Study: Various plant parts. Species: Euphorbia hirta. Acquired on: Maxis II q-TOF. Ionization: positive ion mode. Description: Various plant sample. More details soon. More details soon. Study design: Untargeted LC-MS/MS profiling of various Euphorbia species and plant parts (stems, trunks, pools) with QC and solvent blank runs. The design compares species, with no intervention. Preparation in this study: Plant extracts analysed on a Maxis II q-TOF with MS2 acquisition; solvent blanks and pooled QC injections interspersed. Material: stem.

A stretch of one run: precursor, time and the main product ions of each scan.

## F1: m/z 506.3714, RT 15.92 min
# MZ,norm. int. (%)
506.3681,100
311.2342,95
312.2372,21
489.4135,19
490.4159,11
217.1180,7
461.3704,4
235.1300,3
504.3555,3
491.4163,3
329.2431,2
195.0666,2
447.3474,2

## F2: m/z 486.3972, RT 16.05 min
# MZ,norm. int. (%)
423.3260,100
424.3286,34
165.0906,20
217.1216,10
205.1220,7
425.3308,5
175.0748,5
231.1372,3
219.1371,3
109.1005,3
189.0898,3
135.1164,3
166.0942,2
203.1791,2

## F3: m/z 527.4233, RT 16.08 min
# MZ,norm. int. (%)
422.3153,100
468.3575,99
469.3640,29
469.3339,26
423.3211,26
197.0788,7
489.3087,6
424.3250,6
470.3698,5
147.0439,4
271.1563,4
349.3491,4
471.3598,3
81.0712,3

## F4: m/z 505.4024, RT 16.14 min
# MZ,norm. int. (%)
489.4144,100
487.3737,31
490.4179,30
301.2159,28
329.2465,20
245.1150,16
227.1031,13
143.0872,12
488.3734,10
375.2580,10
189.0872,9
447.3404,9
177.0538,6
357.2396,5

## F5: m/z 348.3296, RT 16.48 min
# MZ,norm. int. (%)
313.2747,100
239.2355,92
314.2812,26
109.0995,23
290.1595,20
331.2841,19
257.2066,17
331.3116,12
141.1605,11
85.1020,11
248.1528,10
257.2446,10
286.3121,8
137.1312,8

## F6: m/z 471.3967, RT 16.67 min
# MZ,norm. int. (%)
453.3912,100
97.0990,66
454.4046,41
137.1342,40
163.1514,33
165.1594,30
111.1347,29
455.4065,24
221.1584,21
165.0569,21
351.3650,19
151.1449,19
453.3427,19
423.3216,18

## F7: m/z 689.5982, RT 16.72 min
# MZ,norm. int. (%)
409.3840,100
223.1693,77
191.1771,36
410.3849,22
149.1313,20
203.1769,20
205.1937,19
95.0867,15
192.1818,11
221.1509,11
135.1175,10
123.1175,10
153.0922,9
217.1964,9

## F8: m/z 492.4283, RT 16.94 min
# MZ,norm. int. (%)
475.3998,100
476.4012,41
477.3994,11
457.3894,6
223.1194,4
490.4230,4
171.0135,3
474.4182,3
423.3246,3
458.3952,3
239.1157,3
165.0898,3
475.2957,2
97.1010,2

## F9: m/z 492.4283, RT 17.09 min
# MZ,norm. int. (%)
475.3998,100
476.4014,39
477.4016,12
457.3899,7
475.4600,4
171.0116,4
223.1186,3
239.1129,3
492.4311,2
451.3910,2
475.2952,2
474.4155,2

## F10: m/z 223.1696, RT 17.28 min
# MZ,norm. int. (%)
223.1700,100
205.1568,80
163.1481,80
93.0691,37
135.0801,36
149.0953,35
187.1474,33
107.0857,30
167.1061,22
153.0902,19
121.1008,17
131.0866,15
164.1498,13
161.1304,10

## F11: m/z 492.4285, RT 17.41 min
# MZ,norm. int. (%)
475.3989,100
476.4023,39
477.3990,14
457.3867,6
151.1126,6
169.1216,5
492.4252,4
109.0640,4
223.1171,3
171.0146,3
239.1134,3
477.4543,3
391.3022,2
347.3298,2

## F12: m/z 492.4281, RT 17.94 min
# MZ,norm. int. (%)
475.3979,100
476.4005,41
477.3997,13
457.3909,5
171.0132,5
223.1171,3
474.4133,3
475.2942,2
492.4260,2

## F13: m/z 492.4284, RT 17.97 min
# MZ,norm. int. (%)
475.3996,100
476.4014,38
477.3988,11
457.3873,5
171.0151,4
223.1186,4
239.1099,3
458.3907,3
492.4232,3

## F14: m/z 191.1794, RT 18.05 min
# MZ,norm. int. (%)
191.1804,100
109.0994,27
95.0863,15
107.0835,13
135.1142,10
81.0728,10
93.0717,10
122.1078,8
149.1292,8
174.0993,8
121.0981,7
117.0428,4
122.8466,4
81.0876,4

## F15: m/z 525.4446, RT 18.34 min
# MZ,norm. int. (%)
523.5669,100
522.5661,15
506.5243,11
491.4828,11
507.4225,11
147.1142,6
89.0596,4
137.1292,4
492.4824,4
195.1467,4
270.2468,4
177.1239,3
271.2458,3
465.4489,3

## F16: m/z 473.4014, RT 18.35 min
# MZ,norm. int. (%)
165.0554,100
147.0446,43
473.4005,13
166.0580,12
148.0476,5

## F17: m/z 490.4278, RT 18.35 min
# MZ,norm. int. (%)
165.0553,100
473.4007,35
147.0445,31
166.0582,12
474.4041,12
475.4047,4
148.0478,3

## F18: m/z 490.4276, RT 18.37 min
# MZ,norm. int. (%)
165.0553,100
473.4007,50
147.0444,30
474.4035,18
166.0583,11
475.4040,6
148.0479,3

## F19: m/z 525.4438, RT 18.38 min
# MZ,norm. int. (%)
523.5665,100
522.5612,17
507.5194,6
133.0839,6
523.6442,4
183.1006,3
227.1978,3
195.1325,3
523.6893,2
522.3775,2
177.1204,2
351.3660,2
307.2946,2

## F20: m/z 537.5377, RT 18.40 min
# MZ,norm. int. (%)
537.5380,100
299.3060,64
281.2956,40
282.2819,37
300.3095,13
283.2823,6
519.5297,2

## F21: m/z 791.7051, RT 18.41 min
# MZ,norm. int. (%)
791.7100,100
167.0558,34
684.1415,31
683.1379,28
534.9796,28
239.0974,26
774.7295,23
685.1351,23
623.0446,23
147.0447,18
775.1980,18
73.0463,16
263.2510,16
774.1882,15

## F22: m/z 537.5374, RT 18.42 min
# MZ,norm. int. (%)
537.5375,100
299.3065,53
281.2961,32
282.2832,28
300.3105,10
283.2844,5
519.5255,2

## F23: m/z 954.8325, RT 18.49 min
# MZ,norm. int. (%)
409.3865,100
469.4072,34
410.3890,28
486.4333,16
219.2121,15
191.1806,14
470.4106,12
487.4359,5
205.1961,4
137.1335,4
259.2430,4
411.3919,4
109.1014,3
409.4317,3

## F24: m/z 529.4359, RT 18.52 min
# MZ,norm. int. (%)
409.3850,100
410.3891,48
191.1803,23
469.4061,19
219.2116,15
470.4105,13
137.1334,9
259.2441,7
411.3888,6
95.0865,5
205.1964,5
109.1009,5
149.1319,5
217.1957,4

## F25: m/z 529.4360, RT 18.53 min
# MZ,norm. int. (%)
409.3842,100
410.3873,51
191.1798,25
469.4060,21
219.2112,19
411.3900,11
470.4128,11
137.1330,9
205.1973,8
259.2423,7
95.0855,5
220.2178,5
217.1950,5
487.4341,5

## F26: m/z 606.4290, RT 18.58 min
# MZ,norm. int. (%)
219.1758,100
563.2356,57
163.1105,32
564.2358,27
205.1297,24
177.0539,22
261.1917,18
494.5672,14
203.1777,12
220.1742,11
337.2782,10
537.5337,10
149.0608,9
149.1332,9

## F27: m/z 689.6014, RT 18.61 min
# MZ,norm. int. (%)
241.0721,100
242.0753,41
297.1347,31
315.1448,30
223.1690,30
409.3824,29
298.1362,23
428.2744,19
316.1471,17
223.0607,15
191.1808,15
169.0486,14
427.2672,14
259.0858,12

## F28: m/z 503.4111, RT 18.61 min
# MZ,norm. int. (%)
195.0660,100
177.0554,79
503.4107,24
196.0687,13
178.0584,11
145.0285,4
323.3301,3

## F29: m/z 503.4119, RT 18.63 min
# MZ,norm. int. (%)
195.0657,100
177.0551,81
503.4114,24
196.0692,12
178.0580,10
145.0284,4
323.3307,3

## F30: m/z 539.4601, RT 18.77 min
# MZ,norm. int. (%)
537.5334,100
299.3051,83
282.2776,62
281.2927,43
433.2954,19
300.3036,16
283.2774,10
434.2946,8
97.1031,8
177.1234,7
352.3629,7
137.1307,6
520.5308,6
539.4570,6

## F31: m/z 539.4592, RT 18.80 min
# MZ,norm. int. (%)
537.5342,100
299.3061,92
282.2777,51
281.2919,49
300.3081,20
433.2923,15
537.4237,7
283.2822,6
109.0990,6
352.3656,6
151.1126,6
195.1375,5
135.1170,5
537.5995,5

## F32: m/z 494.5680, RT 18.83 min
# MZ,norm. int. (%)
494.5648,100
475.3977,28
476.3969,17
477.3987,5
309.3168,2
457.3940,2
177.1246,2
351.3649,2
150.0968,2
478.4119,1
149.0989,1
95.0877,1
223.1263,1
476.4616,1

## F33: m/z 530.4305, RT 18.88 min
# MZ,norm. int. (%)
177.0542,100
195.0640,91
349.3462,24
178.0572,16
196.0698,10
530.4304,9
145.0270,6
149.0946,5
107.0456,4
350.3509,3
323.3310,3
137.0565,2

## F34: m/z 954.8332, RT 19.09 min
# MZ,norm. int. (%)
409.3831,100
469.4037,59
410.3856,30
470.4068,20
486.4302,18
191.1791,17
219.2099,16
177.1635,8
487.4334,6
205.1941,6
411.3898,4
203.1792,3
231.2100,3
471.4091,3

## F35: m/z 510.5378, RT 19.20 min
# MZ,norm. int. (%)
351.3618,100
323.3281,75
452.4796,33
491.4207,29
324.3325,26
352.3649,24
493.4649,24
494.4622,10
475.4504,10
492.4173,9
369.3730,8
151.1097,8
295.2924,8
97.1018,8

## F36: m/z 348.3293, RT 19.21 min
# MZ,norm. int. (%)
239.2365,100
313.2694,61
151.0929,30
85.1069,28
307.2080,22
290.1574,21
155.0140,18
230.1407,18
331.3268,16
266.7042,16
240.2388,11
194.1304,11
277.2140,11
109.1102,11

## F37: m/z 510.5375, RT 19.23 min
# MZ,norm. int. (%)
351.3604,100
323.3277,53
352.3617,44
452.4758,34
491.4150,29
492.4149,20
295.2989,15
493.4565,13
324.3289,12
477.4591,10
171.1358,9
153.1239,8
143.1046,6
508.5826,6

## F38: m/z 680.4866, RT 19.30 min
# MZ,norm. int. (%)
663.4556,100
664.4579,61
607.3911,36
608.3931,11
665.4592,11
551.3271,7
609.3958,2
552.3304,2

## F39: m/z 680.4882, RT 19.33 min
# MZ,norm. int. (%)
663.4564,100
664.4579,66
607.3916,59
551.3281,17
608.3937,16
665.4593,10
495.2659,8
552.3293,5
609.3955,3

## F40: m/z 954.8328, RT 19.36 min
# MZ,norm. int. (%)
409.3815,100
410.3847,35
486.4276,22
469.4017,10
487.4310,8
411.3846,4
191.1787,4
470.4068,4
219.2086,3
231.2092,3
259.2397,2
177.1634,2
205.1942,2

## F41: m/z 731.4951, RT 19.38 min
# MZ,norm. int. (%)
437.4131,100
438.4143,61
88.0756,33
731.4846,23
715.6255,18
409.3802,15
229.1942,14
663.4528,13
299.2726,10
439.4205,10
205.1894,9
149.1304,8
175.1450,8
191.1794,7

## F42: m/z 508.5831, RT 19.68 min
# MZ,norm. int. (%)
508.5812,100
489.4148,14
490.4175,8
491.4162,3
323.3286,2
493.4570,1
141.0885,1
471.3994,1
167.1044,1
475.4447,1
489.4723,1
149.0961,1
472.4037,1

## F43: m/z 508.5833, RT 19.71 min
# MZ,norm. int. (%)
508.5821,100
489.4147,11
490.4176,6
323.3308,3
491.4186,2
185.1175,1
167.1057,1
141.0913,1
493.4561,1

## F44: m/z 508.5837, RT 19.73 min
# MZ,norm. int. (%)
508.5817,100
489.4165,10
490.4155,6
323.3282,4
167.1062,2
491.4182,2
185.1144,2
141.0912,1
493.4583,1
492.4258,1
471.4058,1
472.4048,1

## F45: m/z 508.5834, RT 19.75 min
# MZ,norm. int. (%)
508.5816,100
489.4156,14
490.4168,7
491.4184,2
323.3293,2
167.1082,2
493.4647,2
185.1157,1
471.4084,1
474.4102,1
141.0898,1
169.1199,1
492.4160,1

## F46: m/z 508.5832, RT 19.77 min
# MZ,norm. int. (%)
508.5816,100
489.4143,15
490.4172,8
491.4160,3
493.4591,3
167.1059,2
185.1167,2
493.4912,2
471.4064,1
475.4221,1
475.4055,1
472.4112,1
323.3314,1
237.1337,1

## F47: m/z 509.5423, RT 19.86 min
# MZ,norm. int. (%)
493.4926,100
185.1172,66
490.4118,65
494.4961,33
491.4171,33
451.4864,24
492.4199,17
167.1059,16
494.4610,15
495.4811,11
139.1106,7
472.4060,6
452.4853,5
435.4482,5

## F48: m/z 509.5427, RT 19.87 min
# MZ,norm. int. (%)
493.4944,100
490.4164,54
491.4122,34
185.1165,34
494.4958,30
451.4836,21
167.1065,11
477.4633,11
169.1215,7
492.4134,6
151.1104,5
495.4764,4
139.1108,4
186.1210,4

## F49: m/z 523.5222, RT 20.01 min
# MZ,norm. int. (%)
465.4686,100
323.3312,88
121.1022,45
466.4815,41
151.1127,40
97.0999,32
169.1227,30
107.0482,28
324.3420,24
170.1282,24
465.5090,24
507.4301,24
139.1573,22
191.1763,20

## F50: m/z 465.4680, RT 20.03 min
# MZ,norm. int. (%)
451.4889,100
465.4681,47
433.3019,4
97.1010,3
83.0875,3
111.1158,3
125.1320,2
71.0860,2
